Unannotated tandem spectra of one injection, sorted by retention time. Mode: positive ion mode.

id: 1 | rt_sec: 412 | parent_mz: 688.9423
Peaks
87.045 = 30
89.059 = 90
133.085 = 153
166.089 = 28
175.096 = 42
177.111 = 118
188.105 = 30
221.139 = 29
227.128 = 42
232.132 = 35
265.249 = 29
283.176 = 31
283.262 = 1000
284.267 = 179
285.266 = 30
311.295 = 155
312.297 = 35
377.212 = 45
393.212 = 28
421.239 = 43
481.351 = 35
657.363 = 30

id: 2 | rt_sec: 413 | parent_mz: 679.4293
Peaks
89.059 = 98
124.079 = 38
133.086 = 302
144.076 = 55
166.090 = 71
177.112 = 194
188.103 = 45
210.117 = 46
211.092 = 45
221.135 = 87
239.149 = 46
283.175 = 57
283.263 = 1000
284.264 = 208
309.283 = 58
311.294 = 231
312.295 = 66
377.212 = 67
421.242 = 43
435.322 = 85
677.480 = 62
679.421 = 60

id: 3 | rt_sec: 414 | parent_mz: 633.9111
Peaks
87.047 = 39
89.059 = 116
109.101 = 37
117.089 = 38
131.070 = 36
133.086 = 252
134.088 = 38
144.078 = 35
177.111 = 177
221.138 = 59
243.119 = 29
283.171 = 56
283.263 = 1000
284.266 = 224
285.269 = 29
311.293 = 331
312.298 = 53
331.172 = 37
375.199 = 33
377.212 = 56
421.243 = 33
569.314 = 34

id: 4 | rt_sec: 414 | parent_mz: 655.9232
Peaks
89.059 = 75
109.100 = 81
115.073 = 49
123.116 = 44
133.085 = 229
177.113 = 152
188.103 = 54
195.119 = 58
201.112 = 44
205.123 = 48
227.137 = 45
239.241 = 48
265.247 = 45
283.174 = 96
283.263 = 1000
284.267 = 147
311.294 = 580
312.298 = 75
377.210 = 61
437.235 = 52
438.228 = 44
569.314 = 60

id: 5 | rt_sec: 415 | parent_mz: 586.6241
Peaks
87.044 = 46
89.058 = 131
97.101 = 54
113.062 = 57
117.091 = 52
125.095 = 46
133.086 = 241
172.136 = 33
177.110 = 149
177.163 = 31
221.134 = 47
225.120 = 32
237.113 = 35
283.263 = 1000
284.265 = 260
285.267 = 76
311.293 = 54
317.170 = 35
327.196 = 46
333.189 = 66
435.223 = 46
437.235 = 33

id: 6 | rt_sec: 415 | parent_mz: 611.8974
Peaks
89.060 = 101
95.085 = 37
102.068 = 46
133.085 = 203
144.076 = 28
177.111 = 256
221.136 = 36
239.240 = 28
283.173 = 64
283.263 = 1000
284.266 = 217
285.271 = 48
287.148 = 43
311.294 = 241
312.297 = 57
327.203 = 31
333.184 = 77
377.210 = 51
378.213 = 29
421.243 = 40
465.266 = 33
569.320 = 29

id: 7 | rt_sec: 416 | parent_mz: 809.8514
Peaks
87.044 = 37
89.059 = 128
102.067 = 54
115.074 = 33
133.085 = 268
146.095 = 32
177.112 = 169
188.101 = 43
210.117 = 32
221.138 = 102
239.149 = 33
254.142 = 32
265.163 = 39
283.175 = 66
283.262 = 441
284.266 = 91
311.294 = 1000
312.297 = 302
313.298 = 47
377.216 = 45
421.244 = 33
551.309 = 28

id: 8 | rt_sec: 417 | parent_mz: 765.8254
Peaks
87.043 = 24
89.060 = 101
117.089 = 32
133.086 = 134
146.090 = 23
166.093 = 31
175.096 = 34
177.112 = 98
178.113 = 32
188.101 = 31
201.113 = 23
221.138 = 38
265.164 = 28
283.175 = 36
283.262 = 1000
284.266 = 218
285.267 = 30
311.294 = 311
312.297 = 87
333.187 = 36
377.213 = 23
421.240 = 22

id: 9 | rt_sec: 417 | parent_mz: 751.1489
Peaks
89.060 = 98
133.086 = 169
134.090 = 31
177.112 = 116
178.114 = 23
188.103 = 23
221.137 = 44
283.173 = 37
283.263 = 1000
284.266 = 221
285.268 = 45
311.293 = 141
312.300 = 33
377.214 = 38
749.446 = 23

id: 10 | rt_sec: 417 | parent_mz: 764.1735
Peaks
87.045 = 36
89.059 = 119
109.101 = 37
117.090 = 44
133.086 = 263
177.112 = 272
178.117 = 32
188.100 = 45
199.095 = 35
210.118 = 36
221.137 = 59
232.128 = 43
254.140 = 33
265.164 = 31
283.176 = 67
283.263 = 786
284.267 = 194
311.294 = 1000
312.297 = 254
313.299 = 62
377.213 = 48
421.239 = 54

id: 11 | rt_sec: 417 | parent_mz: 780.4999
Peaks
80.054 = 28
87.044 = 27
89.060 = 126
102.068 = 27
133.086 = 217
144.077 = 34
146.092 = 46
166.090 = 38
175.096 = 41
177.112 = 166
188.104 = 43
210.116 = 47
221.138 = 80
265.163 = 27
283.175 = 61
283.264 = 103
287.146 = 27
311.294 = 1000
312.297 = 252
313.301 = 37
333.188 = 27
377.215 = 26

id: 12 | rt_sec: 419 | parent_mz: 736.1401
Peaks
87.043 = 29
89.059 = 91
102.066 = 32
113.060 = 22
117.092 = 23
124.080 = 32
133.086 = 193
166.091 = 31
177.112 = 173
190.117 = 20
210.116 = 22
221.137 = 53
265.165 = 27
283.175 = 38
283.262 = 158
284.264 = 37
311.294 = 1000
312.298 = 231
313.301 = 25
377.213 = 27
481.260 = 24

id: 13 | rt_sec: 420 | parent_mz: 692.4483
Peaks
80.054 = 26
89.060 = 177
95.085 = 29
109.103 = 27
117.092 = 39
123.079 = 31
133.086 = 188
177.112 = 121
184.071 = 40
221.139 = 37
227.128 = 31
239.237 = 25
265.162 = 29
283.174 = 56
283.262 = 1000
284.266 = 223
285.269 = 40
311.294 = 255
312.297 = 52
377.216 = 34
489.353 = 26
507.270 = 26

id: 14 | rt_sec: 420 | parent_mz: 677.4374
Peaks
87.043 = 36
89.060 = 66
102.069 = 27
113.058 = 23
133.086 = 95
134.090 = 24
166.088 = 24
177.111 = 116
188.103 = 31
199.092 = 23
221.138 = 43
239.238 = 24
265.164 = 24
283.175 = 34
283.262 = 1000
284.266 = 189
285.268 = 34
311.294 = 216
312.297 = 48
319.272 = 28
333.189 = 53
377.211 = 61

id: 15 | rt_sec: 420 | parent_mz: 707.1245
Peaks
87.044 = 41
89.060 = 81
102.066 = 30
117.090 = 35
124.080 = 33
131.069 = 21
133.086 = 230
144.075 = 23
166.090 = 29
175.097 = 26
177.112 = 166
188.104 = 25
221.138 = 32
239.150 = 25
283.174 = 35
283.264 = 181
284.265 = 31
311.294 = 1000
312.296 = 207
313.300 = 28
333.192 = 23

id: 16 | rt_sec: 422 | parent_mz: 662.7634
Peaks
89.059 = 67
95.087 = 40
109.101 = 37
123.119 = 40
133.086 = 227
175.098 = 62
177.113 = 82
188.101 = 38
221.141 = 55
283.170 = 64
283.263 = 1000
284.266 = 209
287.150 = 50
309.280 = 47
311.293 = 496
312.297 = 114
319.268 = 68
335.258 = 42
377.215 = 63
393.215 = 46
419.218 = 39
421.237 = 57

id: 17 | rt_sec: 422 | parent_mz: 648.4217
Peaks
87.043 = 34
89.060 = 95
95.085 = 28
109.100 = 27
133.086 = 144
144.077 = 27
155.100 = 27
177.114 = 144
178.114 = 29
195.119 = 37
221.139 = 35
239.148 = 27
283.174 = 29
283.262 = 1000
284.265 = 271
285.271 = 38
311.293 = 307
312.299 = 71
319.274 = 65
333.187 = 28
375.193 = 27
569.311 = 37

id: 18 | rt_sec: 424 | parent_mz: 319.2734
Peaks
80.048 = 136
108.027 = 82
108.044 = 402
109.047 = 98
123.059 = 242
124.039 = 370
125.040 = 117
136.075 = 109
212.233 = 114
233.170 = 90
299.275 = 87
317.254 = 57
319.272 = 1000

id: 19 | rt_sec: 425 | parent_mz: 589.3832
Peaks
87.045 = 40
89.060 = 103
109.100 = 57
115.076 = 36
131.067 = 35
133.085 = 161
144.073 = 32
177.111 = 121
221.138 = 52
239.151 = 42
283.173 = 48
283.262 = 1000
284.265 = 228
285.270 = 43
311.292 = 301
311.329 = 40
312.295 = 69
333.191 = 42
377.215 = 52
378.212 = 32
457.274 = 53
463.251 = 32

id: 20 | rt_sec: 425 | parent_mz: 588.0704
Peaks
89.059 = 209
102.068 = 46
133.085 = 221
144.079 = 60
166.089 = 44
177.111 = 145
201.163 = 42
221.140 = 95
239.150 = 45
283.263 = 1000
284.265 = 302
285.268 = 56
311.293 = 279
312.294 = 117
317.169 = 45
331.173 = 43
333.188 = 50
377.208 = 44
379.279 = 42
421.242 = 69
525.283 = 59
569.316 = 86

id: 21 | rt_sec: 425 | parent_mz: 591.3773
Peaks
89.060 = 99
102.072 = 53
133.086 = 360
135.098 = 63
137.064 = 53
166.090 = 67
177.112 = 94
213.099 = 50
227.125 = 66
233.222 = 50
283.262 = 1000
284.266 = 198
303.147 = 59
311.294 = 542
312.297 = 184
333.190 = 88
377.213 = 107
378.216 = 50
481.258 = 74
569.332 = 68
589.375 = 56
589.428 = 551

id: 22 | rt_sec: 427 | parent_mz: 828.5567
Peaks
87.044 = 34
89.060 = 82
90.063 = 29
102.065 = 37
117.091 = 48
133.085 = 201
175.095 = 26
177.111 = 130
178.113 = 33
199.129 = 28
219.122 = 31
221.138 = 74
265.163 = 39
283.262 = 1000
284.264 = 175
307.181 = 32
309.189 = 48
311.294 = 332
312.297 = 141
327.283 = 26
501.353 = 28
513.346 = 30

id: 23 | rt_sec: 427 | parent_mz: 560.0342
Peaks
89.060 = 135
109.100 = 90
131.075 = 55
133.085 = 333
137.132 = 95
177.114 = 55
179.115 = 53
188.100 = 85
195.122 = 49
199.095 = 60
213.113 = 49
221.132 = 66
271.171 = 63
283.261 = 1000
284.265 = 113
311.293 = 281
319.224 = 66
333.190 = 53
377.215 = 54
393.219 = 50
421.241 = 64
463.252 = 55

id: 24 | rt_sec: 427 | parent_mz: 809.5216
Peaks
87.043 = 41
89.059 = 120
102.069 = 28
117.089 = 47
124.081 = 28
131.070 = 30
133.085 = 153
175.094 = 47
177.112 = 135
188.100 = 27
221.139 = 63
283.172 = 42
283.262 = 1000
284.264 = 276
285.265 = 34
311.293 = 378
312.296 = 85
313.295 = 26
333.187 = 32
353.264 = 33
377.212 = 30
701.388 = 35

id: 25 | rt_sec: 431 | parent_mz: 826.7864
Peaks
87.044 = 28
89.060 = 120
102.068 = 23
117.090 = 35
133.086 = 238
144.078 = 22
159.102 = 23
175.096 = 38
177.111 = 103
178.116 = 23
188.103 = 29
210.117 = 33
221.137 = 55
283.176 = 34
311.294 = 1000
312.297 = 323
313.301 = 53
327.201 = 35
331.171 = 22
377.214 = 22
421.241 = 23
527.348 = 24

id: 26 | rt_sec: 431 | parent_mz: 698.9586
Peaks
87.045 = 26
89.060 = 61
113.061 = 35
123.116 = 29
124.079 = 22
133.085 = 159
135.077 = 29
144.074 = 30
177.112 = 168
189.116 = 27
199.090 = 32
221.138 = 38
283.174 = 51
283.262 = 1000
284.265 = 247
309.189 = 23
311.294 = 447
312.298 = 95
313.301 = 29
377.212 = 51
471.290 = 25
696.411 = 22

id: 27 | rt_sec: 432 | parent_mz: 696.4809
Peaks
89.060 = 76
109.101 = 42
117.091 = 49
123.117 = 27
133.086 = 155
134.092 = 27
177.112 = 146
221.138 = 38
283.177 = 27
283.262 = 1000
284.266 = 132
311.238 = 36
311.294 = 652
312.296 = 182
313.302 = 26
333.188 = 40
353.209 = 27
377.213 = 42
421.242 = 35
471.294 = 27
613.347 = 27
693.467 = 26

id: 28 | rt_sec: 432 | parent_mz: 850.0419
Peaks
89.059 = 55
117.090 = 41
133.086 = 252
143.072 = 29
166.091 = 36
177.114 = 167
179.118 = 32
188.099 = 33
199.125 = 44
221.138 = 66
227.128 = 33
254.148 = 33
265.170 = 34
283.176 = 62
309.280 = 47
311.293 = 1000
312.297 = 224
313.301 = 38
327.199 = 42
353.210 = 37
421.240 = 36
465.259 = 36

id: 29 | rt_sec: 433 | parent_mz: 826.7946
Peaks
87.045 = 45
89.059 = 53
113.060 = 64
117.093 = 61
124.080 = 29
133.086 = 156
159.103 = 35
177.114 = 124
188.104 = 25
199.094 = 32
221.138 = 70
227.131 = 29
265.167 = 26
283.176 = 66
283.263 = 27
293.212 = 28
311.295 = 1000
312.299 = 259
313.301 = 39
465.319 = 25
467.337 = 47
507.282 = 33

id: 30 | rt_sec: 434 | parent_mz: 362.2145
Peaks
105.034 = 178
105.075 = 32
129.037 = 25
153.073 = 23
174.053 = 24
175.048 = 29
176.065 = 56
177.073 = 46
178.079 = 23
182.096 = 37
186.167 = 26
190.074 = 27
203.075 = 56
204.082 = 469
205.083 = 70
206.096 = 35
222.094 = 46
232.078 = 1000
233.082 = 323
250.088 = 268
251.090 = 63
268.201 = 27

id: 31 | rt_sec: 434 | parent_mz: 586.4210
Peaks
87.046 = 53
89.060 = 44
91.061 = 31
95.093 = 30
133.086 = 112
135.110 = 32
149.105 = 40
166.094 = 31
173.096 = 37
177.115 = 49
201.148 = 30
221.140 = 35
222.212 = 31
283.265 = 1000
284.267 = 277
285.273 = 46
311.296 = 137
312.303 = 31
317.181 = 30
333.190 = 37
377.218 = 44
437.235 = 44

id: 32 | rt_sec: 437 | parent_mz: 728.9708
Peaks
87.044 = 32
89.060 = 70
117.091 = 35
133.086 = 190
144.078 = 37
146.094 = 22
166.089 = 28
177.112 = 99
188.102 = 21
221.138 = 52
283.176 = 36
309.279 = 20
311.294 = 1000
312.297 = 220
313.301 = 34
333.187 = 26
377.214 = 53
421.237 = 25
701.393 = 21

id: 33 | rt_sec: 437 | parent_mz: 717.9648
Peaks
89.059 = 55
133.086 = 143
144.076 = 28
177.113 = 139
188.101 = 24
221.138 = 30
283.173 = 24
311.294 = 1000
312.297 = 199
313.299 = 31
377.214 = 27
421.244 = 20

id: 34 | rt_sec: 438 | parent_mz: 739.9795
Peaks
87.045 = 36
89.059 = 127
95.086 = 26
102.068 = 28
133.086 = 157
144.076 = 26
166.092 = 34
177.111 = 164
179.107 = 25
227.128 = 41
239.150 = 25
283.177 = 62
311.293 = 1000
312.298 = 191
313.301 = 46
375.196 = 26
377.215 = 37
421.239 = 30
455.296 = 31
595.338 = 26
657.370 = 28
737.484 = 32

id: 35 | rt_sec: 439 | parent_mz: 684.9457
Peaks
89.060 = 49
133.086 = 154
146.096 = 21
175.095 = 20
177.111 = 109
221.138 = 27
283.175 = 24
311.294 = 1000
312.298 = 220
313.302 = 30
333.188 = 27
377.214 = 29
421.239 = 31
525.294 = 21

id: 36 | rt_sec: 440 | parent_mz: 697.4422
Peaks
89.060 = 49
117.090 = 42
124.080 = 26
131.071 = 23
133.086 = 159
144.076 = 44
166.089 = 33
177.113 = 135
188.103 = 24
210.116 = 21
221.138 = 54
239.148 = 42
283.177 = 29
311.295 = 1000
312.298 = 254
313.301 = 52
333.186 = 32
377.214 = 32
421.245 = 30
525.284 = 23
639.359 = 27
657.373 = 26

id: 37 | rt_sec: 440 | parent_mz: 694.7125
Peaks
87.044 = 21
89.060 = 58
117.090 = 23
124.082 = 24
133.085 = 185
144.076 = 25
177.113 = 103
188.104 = 22
221.139 = 33
283.178 = 38
311.294 = 1000
312.298 = 250
313.299 = 47
333.188 = 32
375.200 = 24
377.214 = 39
421.241 = 26
437.239 = 24
569.315 = 23

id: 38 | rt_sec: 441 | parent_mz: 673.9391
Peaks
87.043 = 30
89.060 = 55
131.071 = 26
133.086 = 228
177.112 = 94
221.138 = 52
239.152 = 29
283.176 = 40
309.278 = 25
311.294 = 1000
312.298 = 287
313.302 = 52
331.174 = 27
333.186 = 37
371.235 = 25
377.214 = 60
421.241 = 55
427.270 = 26
437.236 = 29
467.315 = 27
497.341 = 26
613.338 = 33

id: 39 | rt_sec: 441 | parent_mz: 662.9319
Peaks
87.042 = 35
89.060 = 55
90.064 = 22
133.086 = 236
144.077 = 23
159.103 = 21
166.090 = 30
177.112 = 148
184.072 = 28
221.139 = 26
243.115 = 24
283.174 = 32
309.281 = 29
311.295 = 1000
312.297 = 263
313.300 = 21
333.187 = 34
377.212 = 63
421.241 = 49
471.289 = 21
569.313 = 26
657.364 = 34

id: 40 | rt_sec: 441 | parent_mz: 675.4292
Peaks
89.060 = 109
102.072 = 33
109.102 = 45
133.085 = 202
144.076 = 36
149.102 = 34
175.099 = 36
177.112 = 119
184.073 = 30
188.102 = 30
265.163 = 34
283.173 = 60
311.294 = 1000
312.297 = 208
313.301 = 57
333.186 = 54
377.213 = 69
419.225 = 46
421.240 = 78
569.319 = 31
613.348 = 36
655.907 = 33

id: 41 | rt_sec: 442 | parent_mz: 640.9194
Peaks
89.060 = 58
95.085 = 27
102.068 = 29
117.091 = 23
133.086 = 146
175.098 = 24
177.112 = 101
178.115 = 26
188.104 = 25
221.139 = 41
267.266 = 24
283.175 = 41
309.280 = 26
311.294 = 1000
312.297 = 262
313.299 = 31
375.199 = 31
377.215 = 46
393.208 = 34
421.241 = 39
569.310 = 32
613.345 = 24

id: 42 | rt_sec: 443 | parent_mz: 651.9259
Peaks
87.045 = 42
89.059 = 49
133.086 = 148
135.117 = 30
166.089 = 35
177.111 = 116
184.074 = 158
199.096 = 33
221.140 = 58
239.147 = 30
283.177 = 53
311.294 = 1000
312.299 = 226
313.304 = 43
333.192 = 38
375.196 = 37
377.215 = 75
415.249 = 28
421.247 = 30
422.244 = 29
633.869 = 30
649.425 = 33

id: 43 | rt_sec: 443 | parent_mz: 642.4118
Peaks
87.043 = 30
89.060 = 93
95.083 = 28
131.073 = 29
133.086 = 196
175.094 = 22
177.113 = 118
188.103 = 30
199.093 = 26
221.138 = 45
265.161 = 20
283.177 = 66
311.295 = 1000
312.297 = 290
313.302 = 25
327.200 = 23
331.171 = 21
333.189 = 51
375.200 = 34
377.210 = 55
421.239 = 39
569.308 = 22

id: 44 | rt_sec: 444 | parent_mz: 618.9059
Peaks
87.045 = 35
89.060 = 117
95.085 = 43
102.069 = 35
109.102 = 35
124.080 = 24
133.086 = 171
144.077 = 31
166.090 = 27
177.112 = 130
178.116 = 26
221.139 = 57
283.175 = 55
311.295 = 1000
312.297 = 231
313.302 = 25
327.203 = 24
333.189 = 26
377.215 = 44
421.240 = 60
540.008 = 66
615.420 = 24

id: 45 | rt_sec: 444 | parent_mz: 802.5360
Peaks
89.059 = 116
102.066 = 33
117.091 = 26
131.071 = 28
133.086 = 258
134.090 = 25
144.077 = 32
159.103 = 24
175.098 = 34
177.112 = 146
188.103 = 27
221.139 = 58
283.174 = 56
283.263 = 694
284.266 = 166
285.272 = 26
311.294 = 1000
312.298 = 213
313.301 = 43
327.197 = 22
333.189 = 21
377.217 = 56

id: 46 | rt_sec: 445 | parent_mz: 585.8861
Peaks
89.061 = 85
95.085 = 37
97.103 = 34
117.090 = 41
133.085 = 163
177.114 = 137
178.115 = 34
188.103 = 36
221.139 = 59
267.271 = 39
283.174 = 53
283.259 = 47
287.143 = 45
311.295 = 1000
312.297 = 220
313.302 = 39
317.172 = 40
333.195 = 35
377.218 = 77
421.239 = 72
499.323 = 31
507.281 = 36

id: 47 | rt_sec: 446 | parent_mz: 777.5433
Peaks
87.043 = 34
89.059 = 78
131.070 = 23
133.086 = 181
144.077 = 32
166.089 = 38
177.113 = 139
188.104 = 28
199.094 = 25
221.137 = 91
265.167 = 26
283.174 = 51
309.188 = 23
311.294 = 1000
312.298 = 295
313.306 = 38
331.173 = 48
333.189 = 32
377.218 = 41
421.243 = 29
472.292 = 22
507.276 = 26

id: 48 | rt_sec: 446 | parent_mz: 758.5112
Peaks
89.060 = 113
117.091 = 27
124.080 = 23
131.069 = 27
133.086 = 251
144.078 = 36
177.112 = 185
178.115 = 28
188.102 = 31
221.138 = 57
239.148 = 23
265.165 = 32
283.174 = 43
283.262 = 268
284.266 = 59
311.294 = 1000
312.297 = 232
313.306 = 27
327.202 = 26
333.186 = 25
377.215 = 45
701.390 = 24

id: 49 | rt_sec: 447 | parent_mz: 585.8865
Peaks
86.055 = 119
87.046 = 105
97.093 = 130
109.100 = 155
133.086 = 291
144.084 = 111
148.033 = 97
155.100 = 224
166.090 = 152
177.111 = 341
283.177 = 194
311.295 = 1000
312.299 = 269
313.298 = 102
317.172 = 188
331.176 = 105
333.185 = 180
422.236 = 108
437.231 = 139
515.271 = 111
533.420 = 127
583.387 = 122

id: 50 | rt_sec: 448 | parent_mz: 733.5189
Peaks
89.060 = 126
117.090 = 27
124.082 = 25
133.085 = 315
144.078 = 24
146.092 = 27
155.099 = 26
175.097 = 33
177.112 = 217
199.125 = 26
210.115 = 27
221.139 = 84
239.150 = 28
283.174 = 46
311.294 = 1000
312.298 = 294
313.303 = 27
327.202 = 27
333.192 = 60
377.215 = 48
421.241 = 41
463.250 = 30

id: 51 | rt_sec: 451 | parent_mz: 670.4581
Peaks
87.044 = 32
89.060 = 121
117.091 = 47
131.069 = 29
133.085 = 329
144.075 = 36
177.112 = 172
188.104 = 40
221.139 = 64
265.166 = 26
283.175 = 45
289.160 = 31
309.187 = 24
311.294 = 1000
312.297 = 228
313.304 = 45
333.187 = 71
377.215 = 71
419.225 = 28
421.239 = 58
613.340 = 25
657.366 = 30

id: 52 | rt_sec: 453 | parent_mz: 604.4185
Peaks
89.060 = 628
117.091 = 148
124.080 = 107
133.085 = 1000
134.088 = 154
144.077 = 82
177.112 = 805
221.139 = 165
283.176 = 132
289.160 = 119
311.295 = 607
312.298 = 236
333.188 = 377
375.199 = 108
377.213 = 415
378.217 = 93
413.286 = 96
419.227 = 130
421.240 = 222
463.246 = 86
471.329 = 102
501.338 = 86

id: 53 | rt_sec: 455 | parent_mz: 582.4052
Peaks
87.045 = 46
89.060 = 140
131.069 = 52
133.086 = 362
134.090 = 37
177.112 = 297
178.116 = 43
188.103 = 42
221.138 = 84
265.162 = 49
283.176 = 48
289.163 = 42
311.294 = 1000
312.296 = 260
333.187 = 163
377.214 = 118
378.219 = 37
419.226 = 39
421.237 = 85
465.269 = 40
481.261 = 36
569.315 = 71

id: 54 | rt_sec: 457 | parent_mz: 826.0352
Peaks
89.059 = 31
131.068 = 36
133.086 = 71
166.092 = 61
177.112 = 110
221.136 = 58
227.129 = 49
283.182 = 41
283.261 = 56
311.293 = 1000
312.297 = 287
313.299 = 65
327.199 = 33
333.187 = 49
377.215 = 33
378.218 = 41
421.285 = 41
424.324 = 35
519.323 = 36
527.358 = 33
745.423 = 35
823.544 = 73

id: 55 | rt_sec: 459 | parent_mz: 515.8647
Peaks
89.058 = 615
95.086 = 206
97.068 = 169
125.095 = 461
133.086 = 1000
177.111 = 618
189.111 = 382
227.128 = 382
239.147 = 174
243.119 = 186
245.139 = 498
283.170 = 162
311.295 = 255
312.295 = 191
313.275 = 730
333.187 = 270
334.195 = 194
377.215 = 446
419.225 = 172
421.240 = 252
481.260 = 167
483.368 = 360

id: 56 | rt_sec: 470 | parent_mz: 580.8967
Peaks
87.045 = 30
89.061 = 51
95.046 = 25
95.084 = 35
133.086 = 52
146.093 = 28
163.111 = 31
177.109 = 30
263.959 = 26
283.261 = 48
287.151 = 25
311.294 = 1000
312.297 = 262
313.295 = 47
316.087 = 26
339.321 = 27
377.216 = 41
421.238 = 27
435.221 = 25
569.310 = 39
578.407 = 44
579.381 = 48

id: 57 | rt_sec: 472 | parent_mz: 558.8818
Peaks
85.102 = 46
89.051 = 53
107.086 = 47
112.044 = 50
125.097 = 49
133.082 = 87
138.106 = 46
147.072 = 49
159.119 = 50
181.133 = 46
183.099 = 52
233.115 = 118
237.113 = 49
239.199 = 47
263.159 = 62
272.211 = 54
311.294 = 1000
312.295 = 260
321.238 = 57
332.198 = 56
389.270 = 46
427.285 = 56

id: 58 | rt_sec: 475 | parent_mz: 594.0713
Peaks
89.058 = 840
133.086 = 1000
144.076 = 201
177.112 = 570
178.119 = 140
221.140 = 264
223.150 = 224
243.121 = 134
283.175 = 246
285.177 = 162
289.159 = 188
333.188 = 255
375.204 = 138
377.213 = 210
393.208 = 149
419.224 = 216
421.243 = 251
463.250 = 164
515.352 = 160
523.274 = 156
525.285 = 151
591.419 = 166

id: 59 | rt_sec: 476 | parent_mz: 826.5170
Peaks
89.060 = 96
125.093 = 58
133.085 = 222
146.093 = 44
151.075 = 63
177.113 = 102
219.123 = 44
221.140 = 84
243.120 = 72
283.261 = 48
311.293 = 1000
333.213 = 54
365.193 = 47
399.350 = 62
407.184 = 54
463.347 = 45
497.325 = 55
505.342 = 51
797.017 = 72
823.571 = 92
824.562 = 49
826.514 = 355

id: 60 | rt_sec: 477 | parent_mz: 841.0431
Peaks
89.059 = 30
133.085 = 84
144.077 = 34
166.089 = 46
177.113 = 58
188.102 = 67
210.115 = 25
221.137 = 20
265.162 = 21
283.176 = 36
289.166 = 26
333.188 = 28
375.202 = 29
377.211 = 57
421.239 = 30
441.327 = 19
821.600 = 21
837.583 = 54
838.062 = 39
838.569 = 93
839.061 = 21
841.042 = 1000

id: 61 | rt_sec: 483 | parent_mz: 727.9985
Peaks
89.060 = 498
102.068 = 110
117.091 = 240
133.086 = 1000
134.089 = 144
175.097 = 103
177.112 = 799
178.117 = 137
188.102 = 93
199.095 = 137
221.137 = 198
227.127 = 146
239.149 = 127
265.164 = 104
283.174 = 226
327.203 = 117
333.189 = 188
377.213 = 251
419.224 = 96
421.240 = 117
471.259 = 98
483.367 = 116

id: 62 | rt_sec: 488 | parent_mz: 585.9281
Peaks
89.059 = 480
117.091 = 157
133.086 = 1000
165.094 = 121
177.113 = 488
178.116 = 99
199.090 = 123
221.140 = 246
233.113 = 123
239.147 = 135
287.146 = 103
329.153 = 99
333.184 = 242
377.214 = 193
378.218 = 101
421.237 = 119
425.343 = 109
471.331 = 119
485.347 = 97
554.372 = 115
569.310 = 190
583.372 = 145

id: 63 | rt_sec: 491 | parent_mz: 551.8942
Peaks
89.060 = 498
117.091 = 87
131.072 = 82
133.086 = 1000
177.112 = 778
178.114 = 115
188.102 = 108
221.139 = 276
239.150 = 99
283.175 = 120
289.163 = 122
333.188 = 270
375.198 = 110
377.214 = 313
421.241 = 216
455.331 = 71
457.316 = 78
463.251 = 77
471.329 = 78
525.287 = 225
526.289 = 81
529.369 = 77

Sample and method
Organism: Homo sapiens
Acquired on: maXis
Study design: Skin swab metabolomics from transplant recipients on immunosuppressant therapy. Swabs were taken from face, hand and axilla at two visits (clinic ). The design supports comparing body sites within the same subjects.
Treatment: immunosuppressant therapy after organ transplant
Clinical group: transplant recipients, chronic illness
Side: Right
Time: lab visit
Material: face skin swab
Extract: methanol 100%
Method: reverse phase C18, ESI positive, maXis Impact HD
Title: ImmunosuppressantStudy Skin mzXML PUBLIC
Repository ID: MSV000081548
